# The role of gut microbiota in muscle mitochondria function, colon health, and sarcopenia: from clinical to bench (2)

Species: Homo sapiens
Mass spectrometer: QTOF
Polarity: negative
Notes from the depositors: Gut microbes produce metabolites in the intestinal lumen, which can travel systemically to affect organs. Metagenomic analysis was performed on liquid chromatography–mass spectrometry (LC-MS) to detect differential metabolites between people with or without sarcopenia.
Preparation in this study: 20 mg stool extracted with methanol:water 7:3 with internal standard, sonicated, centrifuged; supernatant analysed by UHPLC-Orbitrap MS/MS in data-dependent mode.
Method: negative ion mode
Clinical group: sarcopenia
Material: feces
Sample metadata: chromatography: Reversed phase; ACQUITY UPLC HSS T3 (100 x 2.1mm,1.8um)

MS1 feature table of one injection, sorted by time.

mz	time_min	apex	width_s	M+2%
313.103	1.36	3.3e2	4	-
311.088	1.37	3.9e2	8	-
156.067	1.38	4.3e2	3	-
197.068	1.39	3.6e2	2	-
981.016	1.39	3.4e2	41	-
103.040	1.40	3.8e2	6	-
127.040	1.40	2.8e2	4	-
268.082	1.41	4.5e2	7	-
225.930	1.41	4.3e2	6	-
384.934	1.41	3.4e2	16	-
227.058	1.41	2.9e2	3	-
133.014	1.41	2.7e2	2	-
239.065	1.42	5.6e2	7	-
252.081	1.42	3.8e2	4	-
145.862	1.42	2.8e2	17	-
125.036	1.43	1.3e3	4	-
114.056	1.43	9.1e2	6	-
223.845	1.43	4.0e2	7	-
174.077	1.43	3.0e2	2	-
202.072	1.44	1.4e3	7	-
232.028	1.44	4.8e2	8	-
280.028	1.44	4.8e2	11	-
201.802	1.44	4.2e2	27	-
393.893	1.44	4.1e2	23	-
124.891	1.44	2.7e2	4	-
97.961	1.45	4.3e2	43	-
81.954	1.45	4.1e2	12	-
115.040	1.45	3.9e2	6	-
135.031	1.45	7.9e2	6	-
213.077	1.45	2.8e2	2	-
1036.994	1.47	2.6e2	4	-
106.981	1.48	1.3e3	5	-
391.103	1.48	8.2e2	4	-
313.999	1.48	5.8e2	7	-
411.087	1.48	5.1e2	4	-
225.927	1.48	3.3e2	4	-
252.007	1.48	3.1e2	3	-
210.900	1.48	2.5e2	3	-
143.035	1.49	4.3e2	19	-
165.029	1.49	4.1e2	3	-
243.051	1.50	1.3e3	8	-
153.042	1.50	1.0e3	6	-
279.026	1.50	1.0e3	7	-
128.072	1.50	4.8e2	6	-
495.168	1.50	4.4e2	7	-
276.053	1.50	3.4e2	2	-
266.089	1.50	5.4e2	5	-
175.062	1.51	3.8e2	5	-
133.015	1.51	3.1e2	4	-
183.066	1.52	3.2e2	3	-
185.046	1.53	3.0e2	8	-
225.930	1.54	4.6e2	4	-
215.886	1.54	6.0e2	5	-
138.056	1.54	4.5e2	10	-
217.884	1.54	4.3e2	3	-
116.929	1.54	3.9e2	29	-
173.082	1.54	3.8e2	5	-
267.073	1.55	1.2e3	6	-
189.041	1.55	8.9e2	7	-
88.989	1.55	3.0e2	8	-
380.065	1.57	3.1e2	4	-
198.077	1.57	2.8e2	3	-
178.834	1.58	9.1e2	28	-
182.045	1.58	6.9e2	9	-
218.103	1.58	4.4e2	6	-
253.082	1.58	3.8e2	5	-
124.891	1.58	3.5e2	11	-
156.067	1.59	8.5e2	8	-
223.843	1.59	3.9e2	24	-
224.827	1.59	5.2e2	50	-
151.026	1.59	4.0e2	12	-
192.957	1.59	3.2e2	4	-
514.891	1.59	2.5e2	3	-
197.032	1.60	7.4e2	5	-
403.089	1.60	3.1e2	4	-
59.015	1.60	2.6e2	10	-
243.898	1.61	4.7e2	14	-
222.952	1.61	3.4e2	8	-
227.904	1.61	3.0e2	4	-
176.837	1.62	1.0e3	29	-
222.830	1.62	5.8e2	30	-
122.894	1.63	1.2e3	119	-
189.858	1.63	3.9e2	9	-
201.888	1.63	3.6e2	17	-
258.097	1.63	3.4e2	2	-
133.015	1.63	3.2e2	4	-
139.040	1.63	2.6e2	4	-
125.874	1.64	1.2e3	48	-
183.030	1.64	1.0e3	8	-
127.871	1.64	7.4e2	33	-
179.841	1.64	4.5e2	40	-
226.035	1.65	7.8e2	7	-
226.021	1.65	5.3e2	4	-
155.035	1.65	4.6e2	10	-
173.045	1.65	3.3e2	6	-
210.900	1.65	3.2e2	9	-
209.949	1.66	4.2e2	12	-
137.025	1.66	3.3e2	5	-
232.975	1.66	2.8e2	3	-
168.887	1.67	9.4e2	56	-
177.845	1.67	5.5e2	22	-
165.913	1.67	4.8e2	63	-
170.885	1.67	4.1e2	23	-
189.957	1.68	1.1e3	108	-
103.920	1.69	8.6e2	61	-
264.051	1.69	7.0e2	10	-
393.893	1.69	3.4e2	9	-
87.009	1.69	3.3e2	5	-
485.109	1.69	3.1e2	4	-
69.035	1.71	5.9e2	4	-
289.091	1.71	3.5e2	10	-
291.876	1.72	1.4e3	4	-
293.873	1.72	1.3e3	4	-
255.899	1.72	1.2e3	5	-
257.897	1.72	9.3e2	4	-
295.870	1.72	4.7e2	3	-
195.053	1.73	9.9e2	4	-
113.025	1.73	9.6e2	5	-
215.056	1.73	8.2e2	7	-
250.983	1.73	4.0e2	3	-
197.903	1.73	2.8e2	4	-
197.068	1.74	1.2e3	4	-
237.098	1.74	9.1e2	4	-
190.038	1.74	4.9e2	8	-
198.077	1.74	3.7e2	7	-
249.978	1.75	1.2e3	68	-
101.025	1.75	5.3e2	9	-
291.988	1.75	5.2e2	95	-
117.055	1.75	4.8e2	5	-
235.064	1.75	4.4e2	4	-
256.082	1.75	2.7e2	4	-
257.076	1.76	4.2e2	5	-
208.062	1.76	4.0e2	4	-
611.135	1.76	3.6e2	2	-
88.989	1.76	3.4e2	3	-
955.967	1.76	2.3e2	6	-
239.056	1.77	6.6e2	4	-
187.061	1.77	5.1e2	16	-
230.103	1.77	5.0e2	5	-
145.862	1.77	2.9e2	4	-
215.093	1.79	6.1e2	7	-
246.074	1.79	4.2e2	3	-
189.041	1.79	3.3e2	4	-
217.071	1.79	3.2e2	3	-
249.049	1.80	4.8e2	3	-
124.891	1.80	3.1e2	8	-
128.036	1.81	4.0e2	14	-
284.022	1.81	4.0e2	4	-
222.031	1.81	3.5e2	3	-
254.976	1.82	3.8e2	2	-
279.020	1.82	2.8e2	2	-
266.114	1.83	4.8e2	3	-
393.893	1.83	3.1e2	10	-
359.124	1.84	5.3e2	3	-
87.009	1.84	3.6e2	12	-
269.068	1.84	3.1e2	13	-
177.845	1.84	2.5e2	2	-
108.020	1.86	6.1e2	4	-
271.082	1.86	3.6e2	7	-
59.015	1.86	2.7e2	5	-
277.060	1.87	1.1e3	3	-
304.078	1.87	4.2e2	3	-
403.920	1.87	4.0e2	2	-
211.062	1.87	3.0e2	4	-
183.066	1.88	9.1e2	2	-
123.045	1.88	6.7e2	4	-
401.924	1.88	5.6e2	3	-
270.047	1.88	4.9e2	2	-
283.092	1.88	4.9e2	10	-
225.087	1.88	4.6e2	4	-
365.947	1.88	4.4e2	3	-
301.103	1.88	4.2e2	3	-
229.071	1.88	4.0e2	5	-
152.035	1.88	4.0e2	4	-
279.056	1.88	3.3e2	2	-
232.975	1.89	3.2e2	9	-
211.025	1.89	4.4e2	6	-
276.072	1.89	4.0e2	4	-
259.129	1.89	3.7e2	2	-
131.071	1.89	2.7e2	3	-
458.167	1.90	6.8e2	6	-
167.035	1.90	6.4e2	9	-
372.130	1.90	6.4e2	5	-
384.934	1.90	3.2e2	17	-
187.861	1.91	6.5e2	50	-
209.949	1.91	3.0e2	9	-
160.041	1.92	7.4e2	6	-
173.045	1.92	6.2e2	7	-
198.077	1.92	3.7e2	3	-
161.082	1.92	3.5e2	3	-
124.041	1.93	1.2e3	6	-
287.076	1.93	4.4e2	23	-
222.830	1.93	3.9e2	37	-
196.061	1.93	3.6e2	7	-
162.056	1.94	6.8e2	8	-
206.046	1.94	5.3e2	7	-
334.932	1.94	6.9e2	6	-
105.002	1.94	4.8e2	3	-
253.130	1.94	3.6e2	2	-
358.976	1.95	9.6e2	8	-
397.160	1.95	3.7e2	2	-
192.958	1.96	3.0e2	3	-
229.082	1.97	3.1e2	3	-
59.015	1.97	2.9e2	6	-
981.016	1.97	2.8e2	8	-
236.056	1.99	6.9e2	9	-
115.040	1.99	5.2e2	19	-
228.088	1.99	3.2e2	3	-
214.880	1.99	2.7e2	5	-
180.067	1.99	7.1e2	6	-
389.156	1.99	3.8e2	4	-
144.045	2.00	9.4e2	6	-
201.803	2.00	3.3e2	21	-
270.098	2.01	5.4e2	3	-
230.103	2.01	4.7e2	4	-
302.088	2.01	4.3e2	5	-
892.291	2.01	3.8e2	3	-
158.082	2.02	1.5e3	4	-
222.077	2.02	1.1e3	6	-
244.130	2.02	3.4e2	2	-
87.045	2.03	1.0e3	4	-
259.081	2.03	3.4e2	6	-
223.842	2.03	3.2e2	6	-
131.035	2.04	1.5e3	4	-
328.150	2.04	3.2e2	2	-
266.068	2.04	3.1e2	2	-
241.079	2.04	3.0e2	4	-
210.900	2.04	2.7e2	8	-
232.028	2.04	8.4e2	6	-
273.061	2.04	5.1e2	6	-
259.130	2.04	3.7e2	2	-
113.025	2.04	3.2e2	4	-
146.083	2.05	1.4e3	3	-
380.941	2.05	1.4e3	3	-
342.968	2.05	1.1e3	3	-
281.099	2.05	9.7e2	3	-
344.965	2.05	7.6e2	3	-
88.041	2.05	7.4e2	2	-
271.015	2.05	5.0e2	3	-
254.078	2.05	4.7e2	2	-
333.076	2.05	4.6e2	4	-
316.073	2.05	4.5e2	3	-
303.080	2.05	3.8e2	2	-
313.100	2.05	3.0e2	7	-
203.055	2.05	2.5e2	2	-
378.944	2.06	1.2e3	3	-
306.991	2.06	1.0e3	3	-
238.072	2.06	4.6e2	10	-
378.918	2.06	4.2e2	102	-
271.092	2.06	4.0e2	3	-
382.939	2.06	3.0e2	2	-
253.071	2.08	8.3e2	7	-
677.262	2.08	5.0e2	2	-
282.107	2.08	4.1e2	4	-
245.113	2.08	3.9e2	4	-
395.134	2.08	7.6e2	4	-
393.892	2.08	2.8e2	5	-
325.140	2.09	5.9e2	2	-
201.835	2.09	3.4e2	5	-
434.005	2.10	1.1e3	4	-
94.992	2.10	4.1e2	4	-
223.842	2.10	3.3e2	10	-
97.960	2.10	2.7e2	5	-
374.011	2.11	9.3e2	4	-
148.019	2.11	6.7e2	3	-
315.071	2.11	3.5e2	4	-
239.056	2.12	6.2e2	4	-
177.845	2.12	3.7e2	6	-
59.015	2.12	3.2e2	7	-
273.146	2.13	5.5e2	3	-
271.128	2.13	4.0e2	2	-
315.074	2.13	3.5e2	5	-
450.029	2.13	3.2e2	3	-
243.895	2.13	2.8e2	6	-
203.056	2.13	1.2e3	5	-
305.117	2.14	1.4e3	3	-
545.108	2.14	4.4e2	4	-
192.958	2.14	3.6e2	8	-
130.943	2.14	3.2e2	2	-
285.055	2.15	7.8e2	5	-
211.084	2.17	1.5e3	3	-
213.125	2.17	5.2e2	2	-
981.016	2.17	3.7e2	17	-
192.066	2.17	3.7e2	4	-
124.891	2.17	3.6e2	20	-
314.124	2.18	1.2e3	3	-
189.858	2.18	4.1e2	22	-
517.261	2.18	3.4e2	2	-
216.088	2.18	1.2e3	5	-
311.113	2.18	8.4e2	4	-
229.155	2.18	5.9e2	4	-
239.063	2.18	3.3e2	2	-
241.071	2.18	2.8e2	5	-
115.041	2.18	2.7e2	4	-
236.056	2.19	1.6e3	5	-
393.118	2.19	1.1e3	5	-
269.113	2.19	6.0e2	3	-
285.108	2.20	3.5e2	2	-
189.076	2.21	1.6e3	5	-
179.841	2.21	3.6e2	14	-
251.056	2.21	3.4e2	6	-
297.062	2.21	3.0e2	2	-
379.138	2.22	4.6e2	3	-
293.042	2.23	6.2e2	5	-
189.040	2.23	3.1e2	3	-
187.061	2.23	9.7e2	3	-
232.975	2.23	3.8e2	18	-
287.076	2.23	2.6e2	6	-
96.046	2.24	3.7e2	2	-
108.046	2.24	3.6e2	4	-
430.176	2.25	1.5e3	4	-
233.102	2.25	8.4e2	3	-
493.170	2.25	7.4e2	4	-
466.153	2.25	5.7e2	4	-
528.142	2.25	4.8e2	4	-
393.894	2.25	3.2e2	6	-
319.047	2.25	2.7e2	2	-
297.108	2.26	7.6e2	3	-
251.031	2.26	6.4e2	4	-
210.041	2.26	4.6e2	7	-
135.046	2.26	4.3e2	10	-
231.087	2.26	3.7e2	7	-
468.148	2.26	2.7e2	2	-
159.032	2.27	7.8e2	4	-
368.882	2.27	4.0e2	2	-
222.041	2.27	3.6e2	2	-
117.035	2.28	6.0e2	3	-
176.036	2.28	4.4e2	4	-
365.099	2.28	4.2e2	6	-
305.116	2.28	3.6e2	2	-
314.086	2.28	4.9e2	3	-
532.206	2.29	1.0e3	4	-
281.088	2.29	8.7e2	2	-
223.062	2.29	4.1e2	3	-
117.020	2.29	3.9e2	12	-
198.077	2.29	3.5e2	3	-
210.076	2.30	1.1e3	3	-
241.108	2.30	3.8e2	2	-
116.929	2.30	3.1e2	3	-
94.031	2.31	8.9e2	5	-
202.109	2.31	4.1e2	13	-
433.193	2.31	3.8e2	3	-
391.110	2.32	1.4e3	2	-
137.024	2.32	8.7e2	4	-
344.903	2.32	5.1e2	2	-
346.899	2.32	4.4e2	3	-
365.131	2.32	3.3e2	4	-
110.037	2.33	5.3e2	2	-
227.092	2.33	4.5e2	2	-
404.124	2.33	4.2e2	2	-
136.039	2.33	3.3e2	2	-
227.140	2.34	4.6e2	6	-
192.958	2.34	2.6e2	5	-
216.124	2.35	1.1e3	3	-
253.119	2.35	9.2e2	3	-
233.102	2.36	5.1e2	4	-
311.077	2.36	2.9e2	3	-
109.030	2.36	2.8e2	5	-
123.045	2.37	6.1e2	4	-
261.007	2.37	4.4e2	5	-
272.060	2.38	8.8e2	4	-
115.040	2.38	3.4e2	9	-
117.055	2.38	2.7e2	3	-
341.135	2.38	5.2e2	2	-
229.071	2.38	3.6e2	3	-
374.072	2.38	3.3e2	3	-
145.862	2.38	2.7e2	14	-
399.103	2.39	1.6e3	3	-
230.104	2.39	5.6e2	2	-
185.082	2.39	2.8e2	3	-
269.915	2.40	1.5e3	3	-
305.892	2.40	1.2e3	3	-
81.035	2.40	8.8e2	3	-
251.095	2.40	6.1e2	7	-
275.056	2.40	5.4e2	3	-
319.045	2.40	5.3e2	4	-
307.889	2.41	9.5e2	3	-
271.912	2.41	9.4e2	3	-
167.033	2.41	7.2e2	3	-
130.943	2.41	3.5e2	5	-
309.885	2.41	3.0e2	2	-
106.981	2.42	6.1e2	3	-
327.072	2.42	2.7e2	3	-
293.042	2.43	9.2e2	3	-
323.117	2.43	7.2e2	4	-
200.030	2.43	8.6e2	3	-
80.965	2.43	3.5e2	6	-
187.061	2.44	9.1e2	3	-
277.119	2.44	3.2e2	2	-
269.066	2.46	1.0e3	3	-
192.958	2.46	3.4e2	4	-
486.120	2.48	1.5e3	4	39
548.112	2.48	1.3e3	4	-
158.082	2.48	1.2e3	4	-
406.155	2.48	4.3e2	2	-
201.835	2.48	3.2e2	4	-
179.057	2.48	9.5e2	3	-
99.045	2.49	9.6e2	3	-
189.077	2.51	1.1e3	3	-
213.088	2.51	5.0e2	2	-
